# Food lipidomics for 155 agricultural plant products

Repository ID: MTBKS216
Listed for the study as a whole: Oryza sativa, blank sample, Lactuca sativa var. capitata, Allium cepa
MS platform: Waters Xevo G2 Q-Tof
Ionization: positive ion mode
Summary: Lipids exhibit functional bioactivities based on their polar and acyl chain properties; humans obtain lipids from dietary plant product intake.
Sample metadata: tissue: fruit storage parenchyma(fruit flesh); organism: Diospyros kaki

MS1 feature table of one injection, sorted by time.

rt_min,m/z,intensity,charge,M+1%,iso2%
4.75,111.088,3.1e2,-,-,-
4.77,714.502,4.5e2,-,-,-
4.77,392.277,3.7e2,-,-,-
4.79,724.610,8.1e2,-,-,-
4.79,843.604,7.6e2,-,-,-
4.79,679.574,5.1e2,-,-,-
4.79,314.282,5.0e2,-,-,-
4.79,336.256,4.0e2,-,-,-
4.79,818.577,3.9e2,-,-,-
4.79,789.596,3.6e2,-,-,-
4.79,855.622,2.6e2,-,-,-
4.81,796.583,6.9e2,-,-,-
4.81,840.650,4.3e2,-,-,-
4.81,688.504,3.8e2,-,-,-
4.81,775.630,3.7e2,-,-,-
4.81,139.122,3.1e2,-,-,-
4.81,819.640,2.5e2,-,-,-
4.83,190.951,6.3e2,-,-,-
4.83,797.600,5.3e2,-,-,-
4.83,569.439,3.8e2,-,-,-
4.86,757.555,6.7e2,-,-,-
4.86,147.935,6.2e2,-,-,-
4.86,190.961,4.6e2,-,-,-
4.86,844.636,3.7e2,-,-,-
4.86,261.224,3.6e2,-,-,-
4.86,199.172,2.4e2,-,-,-
4.87,732.536,6.7e2,-,-,-
4.87,723.409,5.0e2,-,-,-
4.87,151.123,3.2e2,-,-,-
4.88,746.571,7.8e2,-,-,-
4.88,640.469,7.2e2,-,-,-
4.88,335.263,6.2e2,-,-,-
4.88,171.152,5.5e2,-,-,-
4.89,819.592,3.5e2,-,-,-
4.89,842.684,2.6e2,-,-,-
4.89,155.118,2.5e2,-,-,-
4.90,1194.817,7.2e2,-,-,-
4.90,1194.778,4.4e2,-,-,-
4.90,690.507,2.9e2,-,-,-
4.91,812.613,7.2e2,1,53,-
4.91,1195.803,5.8e2,1,71,-
4.91,129.103,3.8e2,-,-,-
4.91,710.473,3.3e2,-,-,-
4.91,338.344,2.6e2,-,-,-
4.91,125.110,2.5e2,-,-,-
4.92,151.128,4.2e2,-,-,-
4.92,142.122,3.0e2,-,-,-
4.92,598.468,2.8e2,-,-,-
4.92,128.108,5.8e2,-,-,-
4.92,167.038,4.3e2,-,-,-
4.92,747.584,3.0e2,-,-,-
4.92,606.444,2.5e2,-,-,-
4.93,550.485,8.2e2,-,-,-
4.93,613.563,7.7e2,-,-,-
4.93,838.626,4.0e2,-,-,-
4.93,688.492,3.9e2,-,-,-
4.93,628.563,3.5e2,-,-,-
4.94,183.149,6.2e2,-,-,-
4.95,772.590,8.0e2,-,-,-
4.95,391.289,7.3e2,-,-,-
4.95,815.600,4.7e2,-,-,-
4.95,785.592,4.2e2,-,-,-
4.95,171.154,3.1e2,-,-,-
4.95,655.566,2.6e2,-,-,-
4.95,656.532,2.5e2,-,-,-
4.96,759.583,6.8e2,-,-,-
4.96,762.592,3.8e2,-,-,-
4.97,818.662,7.6e2,-,-,-
4.97,427.380,3.4e2,-,-,-
4.97,857.604,2.8e2,-,-,-
4.97,598.475,6.8e2,-,-,-
4.97,171.151,4.7e2,-,-,-
4.97,614.473,2.4e2,-,-,-
4.98,782.544,6.3e2,-,-,-
4.98,149.936,6.1e2,-,-,-
4.98,625.548,5.7e2,-,-,-
4.98,845.593,4.4e2,-,-,-
4.98,312.265,4.1e2,-,-,-
4.98,812.624,4.0e2,-,-,-
4.98,553.447,2.6e2,-,-,-
4.98,118.089,2.5e2,-,-,-
4.98,199.168,4.5e2,-,-,-
4.98,842.564,2.8e2,-,-,-
4.98,338.346,2.3e2,-,-,-
4.99,129.099,2.5e2,-,-,-
4.99,301.216,2.5e2,-,-,-
5.01,680.580,5.2e2,1,45,27
5.01,666.565,4.2e2,-,-,-
5.01,631.475,6.3e2,1,30,-
5.01,594.517,4.3e2,-,-,-
5.01,129.107,2.5e2,-,-,-
5.01,712.593,2.4e2,-,-,-
5.02,853.675,7.3e2,-,-,-
5.02,785.585,7.3e2,-,-,-
5.02,190.960,6.7e2,-,-,-
5.02,843.597,3.5e2,-,-,-
5.03,155.117,3.2e2,-,-,-
5.03,1208.999,2.3e2,-,-,-
5.03,392.293,2.3e2,-,-,-
5.05,772.602,5.6e2,-,-,-
5.05,762.607,4.3e2,-,-,-
5.05,774.584,3.8e2,-,-,-
5.05,183.149,3.3e2,-,-,-
5.06,736.492,8.2e2,1,40,-
5.06,773.531,6.5e2,-,-,-
5.06,796.583,6.4e2,-,-,-
5.06,751.526,6.3e2,-,-,-
5.06,853.636,5.2e2,-,-,-
5.06,844.601,5.0e2,-,-,-
5.08,313.275,7.3e2,-,-,-
5.08,736.533,6.0e2,-,-,-
5.08,754.512,3.4e2,-,-,-
5.08,798.592,2.8e2,-,-,-
5.09,1343.910,4.7e2,-,-,-
5.09,837.671,2.8e2,-,-,-
5.09,142.120,2.4e2,-,-,-
5.10,789.622,4.9e2,-,-,-
5.12,726.618,2.8e2,-,-,-
5.12,832.610,2.5e2,-,-,-
5.12,842.593,2.5e2,-,-,-
5.12,782.555,7.7e2,1,71,-
5.12,301.217,3.2e2,-,-,-
5.12,756.560,7.7e2,-,-,-
5.12,762.592,5.2e2,-,-,-
5.12,657.482,3.5e2,-,-,-
5.12,785.596,3.1e2,-,-,-
5.12,826.606,3.0e2,-,-,-
5.13,147.926,4.5e2,-,-,-
5.13,155.114,3.4e2,-,-,-
5.13,707.603,2.7e2,-,-,-
5.13,169.134,7.8e2,-,-,-
5.13,758.564,7.4e2,-,-,-
5.13,619.528,6.8e2,1,53,-
5.13,552.427,3.8e2,-,-,-
5.13,712.697,3.2e2,-,-,-
5.13,838.651,2.3e2,-,-,-
5.14,625.633,7.2e2,-,-,-
5.14,601.512,6.4e2,1,52,-
5.14,128.108,5.9e2,-,-,-
5.14,680.466,5.2e2,-,-,-
5.14,339.289,4.6e2,-,-,-
5.14,713.702,3.6e2,-,-,-
5.14,752.645,2.4e2,-,-,-
5.15,125.108,4.7e2,-,-,-
5.15,677.590,4.5e2,-,-,-
5.15,706.582,3.1e2,-,-,-
5.15,725.437,2.3e2,-,-,-
5.16,598.535,7.8e2,-,-,-
5.16,664.585,7.5e2,1,66,-
5.16,610.619,5.8e2,-,-,-
5.16,658.479,3.7e2,-,-,-
5.17,992.745,6.0e2,-,-,-
5.17,679.575,6.0e2,-,-,-
5.17,149.022,5.7e2,-,-,-
5.17,199.172,5.2e2,-,-,-
5.17,698.673,4.5e2,-,-,-
5.17,151.121,3.0e2,-,-,-
5.17,599.528,2.7e2,-,-,-
5.17,169.138,6.4e2,-,-,-
5.17,651.562,3.4e2,-,-,-
5.17,599.490,2.7e2,-,-,-
5.18,111.094,3.2e2,-,-,-
5.18,551.420,2.7e2,-,-,-
5.18,650.570,6.8e2,-,-,-
5.18,171.149,4.9e2,-,-,-
5.18,612.491,4.7e2,-,-,-
5.18,789.609,4.3e2,-,-,-
5.18,815.683,4.3e2,-,-,-
5.18,714.576,2.3e2,-,-,-
5.19,598.472,5.2e2,-,-,-
5.19,569.431,4.1e2,-,-,-
5.19,816.666,3.3e2,-,-,-
5.19,570.439,5.5e2,-,-,-
5.19,190.965,3.5e2,-,-,-
5.19,554.446,2.9e2,-,-,-
5.19,155.119,2.5e2,-,-,-
5.20,190.958,8.3e2,-,-,-
5.20,997.680,3.7e2,-,-,-
5.20,756.568,4.7e2,-,-,-
5.20,759.573,4.1e2,-,-,-
5.20,793.594,3.4e2,-,-,-
5.20,785.573,2.5e2,-,-,-
5.20,757.543,3.9e2,-,-,-
5.21,188.955,6.9e2,-,-,-
5.21,992.726,5.8e2,-,-,-
5.21,219.173,2.9e2,-,-,-
5.21,114.091,2.7e2,-,-,-
5.21,641.513,6.7e2,-,-,-
5.21,815.622,6.6e2,1,39,-
5.21,601.527,5.3e2,-,-,-
5.21,706.615,4.1e2,-,-,-
5.21,137.104,2.8e2,-,-,-
5.22,758.567,6.7e2,-,-,-
5.22,129.101,4.2e2,-,-,-
5.22,624.543,3.6e2,-,-,-
5.22,655.612,3.5e2,-,-,-
5.22,602.508,3.3e2,-,-,-
5.22,732.544,5.9e2,1,42,-
5.22,139.121,2.9e2,-,-,-
5.22,828.626,2.8e2,-,-,-
